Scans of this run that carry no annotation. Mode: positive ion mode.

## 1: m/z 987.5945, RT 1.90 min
339.2861	5
367.2840	21
462.2981	6
473.2567	1
480.3068	34
508.3047	21
532.3332	2
533.3251	1
927.5266	1
987.6044	100

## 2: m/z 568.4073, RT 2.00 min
104.1077	2
184.0736	11
492.3440	7
510.3553	100
568.4093	15

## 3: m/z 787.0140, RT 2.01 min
473.2620	25
532.3356	100
533.3397	3
787.0064	25

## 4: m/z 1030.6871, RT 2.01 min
104.1087	1
473.2771	1
510.3544	4
511.3560	1
524.3680	1
532.3376	3
776.0026	1
1019.7000	11
1020.7251	1
1030.6838	100

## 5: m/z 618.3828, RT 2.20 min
88.1133	13
228.2659	7
477.3609	7
499.1584	4
524.2488	4
557.1172	6
558.3681	7
558.4486	12
582.1954	8
618.3743	100

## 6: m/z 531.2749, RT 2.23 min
119.0855	12
133.0665	5
263.1274	5
274.2773	11
275.2785	8
390.3046	3
397.1989	4
472.3009	3
514.3677	5
531.2725	100

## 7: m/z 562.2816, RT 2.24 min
161.9650	3
284.2906	5
341.2922	3
441.2093	84
501.1683	11
502.2605	100
503.2492	17
503.2706	9
524.2382	5
526.2670	3

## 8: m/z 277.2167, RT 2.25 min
107.0511	7
109.0629	5
135.0808	5
161.0992	5
175.1124	5
203.1494	7
221.1217	5
235.1885	6
260.1465	7
277.2175	100

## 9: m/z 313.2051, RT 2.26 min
65.0429	4
91.0556	70
149.0233	100
205.0857	27
239.0682	5
281.2421	2
295.1944	73
296.1912	4
296.2270	4
296.2624	5

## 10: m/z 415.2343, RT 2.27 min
295.1944	100
355.2178	23

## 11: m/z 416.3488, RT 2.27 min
59.0648	18
283.1729	7
295.1948	32
296.1992	100
297.2780	38
356.2199	39
399.2616	9
399.3361	8
399.3523	11
416.3448	50

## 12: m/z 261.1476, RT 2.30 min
98.9764	100
99.9807	14
140.0082	55
145.0939	23
152.1020	17
158.9906	24
159.0378	18
160.0040	18
160.0316	24
233.1336	29

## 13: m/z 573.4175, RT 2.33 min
59.0669	11
256.9713	12
261.0479	5
295.1332	16
368.3236	11
453.1828	100
513.2217	61
513.2457	13

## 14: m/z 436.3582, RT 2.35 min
113.1310	8
124.9981	9
149.0222	70
184.0746	11
261.0388	20
376.2548	8
377.1295	21
378.2047	9
391.2865	100
419.3707	19

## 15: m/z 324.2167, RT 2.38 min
149.0223	54
205.0894	24
237.1638	5
279.1529	27
279.1633	19
289.1640	4
289.1964	6
306.1928	6
307.2657	14
324.2131	100

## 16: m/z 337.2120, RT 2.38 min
59.0633	100
201.0431	4
279.0923	5
306.2842	2
310.3070	7
319.2946	3
320.1856	2
320.2960	2
337.2138	57

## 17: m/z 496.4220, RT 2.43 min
133.0854	8
177.1109	6
184.0738	15
283.1744	41
317.3054	20
414.2654	6
435.2191	5
478.3319	9
479.3924	31
496.4196	100

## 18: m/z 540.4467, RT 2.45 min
89.0615	3
133.0847	5
191.1068	4
253.1062	6
327.2002	21
480.1979	5
482.3242	3
502.4652	3
523.4116	27
540.4429	100

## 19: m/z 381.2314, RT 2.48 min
289.2552	3
321.2093	100
322.2118	3
381.2315	12

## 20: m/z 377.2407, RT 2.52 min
149.0191	11
256.9580	9
256.9719	24
261.0412	18
294.1305	5
317.1587	5
321.1795	8
334.1642	9
336.1862	100
342.2640	11

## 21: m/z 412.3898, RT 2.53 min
59.0630	19
371.2225	26
371.2492	4
377.3331	5
394.3788	6
395.0947	3
395.2743	6
395.3080	1
395.3501	3
412.3874	100

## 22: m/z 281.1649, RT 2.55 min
95.0850	2
121.0294	5
123.0341	4
149.0220	58
150.0264	81
151.0279	100
205.0862	3
206.0899	11
207.0911	14
281.1646	25

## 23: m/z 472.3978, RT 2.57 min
102.1297	1
123.0859	1
249.1828	1
301.1412	1
338.2017	1
405.3176	2
413.2476	3
413.2615	12
414.2680	13
472.3996	100

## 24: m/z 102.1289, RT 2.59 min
60.0470	100
60.0834	22
84.0820	3
102.1277	80

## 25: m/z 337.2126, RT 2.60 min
59.0633	100
221.1299	3
236.1398	3
279.0879	2
310.3058	4
337.2133	63

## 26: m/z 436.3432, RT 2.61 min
149.0235	23
155.1172	4
172.1445	4
261.0412	5
279.1572	6
376.2531	4
377.1289	14
391.2823	33
419.3809	5
436.3477	100

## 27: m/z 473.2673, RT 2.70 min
59.0626	13
88.1120	2
315.2161	4
342.3671	3
353.2486	3
353.2645	3
413.2632	50
413.3023	6
414.2706	3
473.2634	100

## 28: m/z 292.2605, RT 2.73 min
89.0581	1
107.0701	7
121.0648	2
175.1173	1
246.2151	6
275.1453	3
292.2622	100

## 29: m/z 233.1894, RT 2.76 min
79.0518	4
107.0485	72
121.0625	12
135.0799	72
149.0963	15
163.1110	100
172.9848	4
177.1295	8
191.0796	9
233.1929	64

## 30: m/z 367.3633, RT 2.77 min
88.1133	100
89.1156	43
109.1015	2
123.1139	3
149.0252	6
280.1001	6
301.1431	4
321.3209	2
322.3089	11
325.3165	8

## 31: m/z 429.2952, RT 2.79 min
59.0632	2
295.1960	1
309.2078	1
327.1574	1
383.3258	2
429.2922	100

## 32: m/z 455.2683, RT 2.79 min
59.0636	2
321.2093	100
395.2493	19
413.2660	6
414.2673	78
455.2644	78

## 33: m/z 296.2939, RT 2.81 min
121.0281	4
149.0238	100
205.0858	18
279.1579	19
296.2956	14

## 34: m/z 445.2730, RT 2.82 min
59.0631	6
301.1474	2
312.2943	10
341.0370	3
358.2928	3
427.3605	19
445.2737	100

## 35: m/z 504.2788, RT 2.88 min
140.1415	1
256.2990	2
364.8527	6
365.3527	3
391.2847	3
391.3386	1
443.2236	19
461.2430	5
469.3589	2
504.2832	100

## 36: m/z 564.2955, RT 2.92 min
161.9635	3
256.3009	11
257.3082	4
309.2786	6
443.2253	57
461.2372	6
504.2773	100
547.3574	3
547.4133	4
564.2964	46

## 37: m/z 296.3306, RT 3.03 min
121.0280	3
149.0228	100
205.0854	17
279.1581	21
296.3304	26

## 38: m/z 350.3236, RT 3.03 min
57.0723	41
59.0607	34
71.0624	28
151.0928	54
229.1481	50
305.2872	38
305.9460	77
315.2765	39
333.2843	90
333.2968	100

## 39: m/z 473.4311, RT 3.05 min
59.0631	9
59.0728	2
88.0791	3
88.1131	96
256.2921	3
301.1361	12
411.9869	3
413.2690	31
414.2678	14
473.4351	100

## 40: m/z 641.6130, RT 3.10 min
149.0240	6
205.0883	6
206.0891	3
256.2999	100
279.1602	14
280.1638	10
301.1467	3
363.2851	3
624.4827	3
641.6169	40

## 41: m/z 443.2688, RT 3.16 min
309.2092	91
323.2258	88
324.2275	3
341.2350	3
383.2489	36
443.2672	100

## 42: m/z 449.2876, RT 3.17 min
59.0631	100
104.9928	4
307.2488	3
315.2291	3
367.2816	60
389.2612	16
449.2821	18

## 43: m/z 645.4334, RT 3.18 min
301.0710	2
301.1409	100
367.2812	14
645.4394	60

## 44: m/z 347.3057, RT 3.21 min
59.0600	7
71.0906	5
95.0883	7
107.0819	5
209.9560	5
253.2517	13
254.2412	7
306.2794	29
329.3020	100
347.3046	69

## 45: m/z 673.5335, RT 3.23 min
282.3121	3
283.3200	3
315.2325	2
329.1625	2
329.2420	100
367.2832	18
389.2658	6
613.4901	7
638.4660	3
673.5298	85

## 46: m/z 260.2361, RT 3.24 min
98.9747	29
133.0877	4
140.0019	8
146.0942	3
147.1033	5
158.9961	10
159.0306	8
200.0590	5
243.1201	4
260.2372	100

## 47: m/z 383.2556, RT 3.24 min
301.1411	29
323.2257	100
324.2278	2
325.3330	2
341.2398	3
366.3456	3
366.3727	3
383.2544	72

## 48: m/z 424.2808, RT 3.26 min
58.0685	3
140.1443	6
141.1473	3
237.1487	13
266.1490	3
323.2249	100
381.3772	3
383.2495	12
383.2892	3
424.2830	31

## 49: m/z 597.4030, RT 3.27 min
219.1742	78
256.3069	5
270.3138	12
317.1098	5
318.1158	5
319.1170	4
413.2763	9
496.1919	5
580.3748	5
597.3990	100

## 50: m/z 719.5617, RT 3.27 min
301.1489	2
310.3456	2
329.1581	4
329.2378	23
329.3409	2
392.2860	4
413.2670	100
441.3007	3
604.5417	4
675.4900	7

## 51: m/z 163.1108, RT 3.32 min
51.0250	3
77.0405	36
79.0552	16
91.0556	3
105.0322	28
107.0515	100
135.0820	36
147.0965	3
163.1101	79

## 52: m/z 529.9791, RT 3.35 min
58.0674	2
140.1433	9
256.2624	35
417.2982	2
417.8626	3
470.1912	1
473.9151	18
489.2518	1
528.2773	3
529.9804	100

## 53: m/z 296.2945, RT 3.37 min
121.0288	3
149.0233	100
205.0859	17
279.1588	20
296.2939	22

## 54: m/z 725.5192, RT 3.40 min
270.3189	4
335.1250	26
382.2838	3
413.2668	19
529.9808	5
530.4763	7
605.4979	3
665.5543	4
717.0057	9
725.5204	100

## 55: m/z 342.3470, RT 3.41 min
59.0637	15
282.3165	6
284.2943	26
301.1395	100
324.3259	6
324.3600	8
325.3080	5

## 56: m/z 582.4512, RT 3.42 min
270.3150	100
299.3070	3
304.1427	4
397.3660	17
582.4467	44

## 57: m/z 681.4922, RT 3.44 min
177.1134	2
397.2968	3
398.2952	3
495.2561	3
552.3387	5
608.3858	4
608.4049	4
664.4534	26
672.9811	11
681.4928	100

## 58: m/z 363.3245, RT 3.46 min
57.0749	1
139.0722	2
149.0220	4
209.1502	6
251.0405	1
251.0513	1
251.1968	24
254.2429	1
328.2923	5
363.3232	100

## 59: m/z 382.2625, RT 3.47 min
102.1273	8
294.2806	7
322.2376	23
323.2336	7
324.3263	42
354.3733	100
364.3588	12
365.2434	9
365.3440	12
382.2644	83

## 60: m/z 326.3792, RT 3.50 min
88.1160	2
207.0996	2
242.2883	5
268.3008	2
284.2993	3
285.1637	8
285.3006	7
309.2203	4
310.3122	3
326.3786	100

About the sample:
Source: Mus musculus
Treatment: high-fat diet plus streptozotocin
Material: dorsal root ganglia
Strain: C57BL/6
Time: 24 weeks of age
Dataset: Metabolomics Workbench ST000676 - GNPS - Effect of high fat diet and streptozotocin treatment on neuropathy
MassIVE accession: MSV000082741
